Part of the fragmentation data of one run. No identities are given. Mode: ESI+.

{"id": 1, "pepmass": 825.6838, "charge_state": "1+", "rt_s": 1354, "mz": [184.035, 184.860, 765.711, 766.681, 795.938, 807.768], "abundance": [100, 3, 10, 19, 2, 20]}

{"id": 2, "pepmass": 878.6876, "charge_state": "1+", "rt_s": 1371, "mz": [183.956, 184.936, 185.927, 591.430, 818.669, 819.620], "abundance": [100, 20, 4, 3, 3, 3]}

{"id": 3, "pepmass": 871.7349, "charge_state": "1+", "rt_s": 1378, "mz": [268.098, 633.466, 688.630, 689.627, 811.709, 812.645, 813.695, 852.595, 853.694, 854.606], "abundance": [6, 11, 100, 21, 10, 44, 70, 6, 10, 9]}

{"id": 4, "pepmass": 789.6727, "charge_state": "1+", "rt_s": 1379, "mz": [184.044, 185.011, 186.002, 771.744], "abundance": [100, 26, 9, 21]}

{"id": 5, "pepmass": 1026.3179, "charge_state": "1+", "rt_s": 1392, "mz": [237.077, 311.138, 607.264, 681.250, 755.185, 975.566, 976.763, 977.388], "abundance": [17, 3, 2, 4, 9, 3, 23, 100]}

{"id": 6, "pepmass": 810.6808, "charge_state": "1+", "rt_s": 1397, "mz": [125.000, 146.982, 184.073, 185.077, 262.253, 264.270, 626.582, 627.587, 751.580], "abundance": [4, 10, 100, 2, 2, 2, 8, 57, 20]}

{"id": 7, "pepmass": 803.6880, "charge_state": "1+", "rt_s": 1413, "mz": [184.077, 185.045, 186.042, 785.804], "abundance": [100, 24, 9, 20]}

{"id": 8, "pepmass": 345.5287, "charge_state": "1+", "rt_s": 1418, "mz": [106.092, 163.004, 191.193, 271.335, 285.243, 287.325, 303.374, 304.081, 309.288, 328.222], "abundance": [31, 48, 30, 69, 40, 59, 48, 42, 68, 100]}

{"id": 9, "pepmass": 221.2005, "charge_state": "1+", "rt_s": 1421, "mz": [135.944, 161.105, 162.035, 163.007, 165.067, 175.068, 179.131, 193.093, 203.033, 204.071], "abundance": [11, 25, 21, 20, 21, 26, 22, 23, 100, 15]}

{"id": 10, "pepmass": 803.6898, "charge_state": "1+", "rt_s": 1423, "mz": [184.052, 185.011, 186.036, 785.748], "abundance": [100, 23, 6, 17]}

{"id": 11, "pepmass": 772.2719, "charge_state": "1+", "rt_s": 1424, "mz": [149.045, 167.055, 207.032, 221.084, 225.043, 239.095, 281.051, 295.103, 299.062, 355.070], "abundance": [51, 9, 13, 100, 69, 39, 37, 22, 35, 10]}

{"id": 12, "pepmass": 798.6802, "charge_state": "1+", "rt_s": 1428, "mz": [125.000, 184.073, 185.077, 264.268, 615.631], "abundance": [4, 100, 11, 5, 4]}

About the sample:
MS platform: LTQ Velos ETD
Run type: pooled QC
Method: LC-MS/MS lipidomics positive mode
Dataset: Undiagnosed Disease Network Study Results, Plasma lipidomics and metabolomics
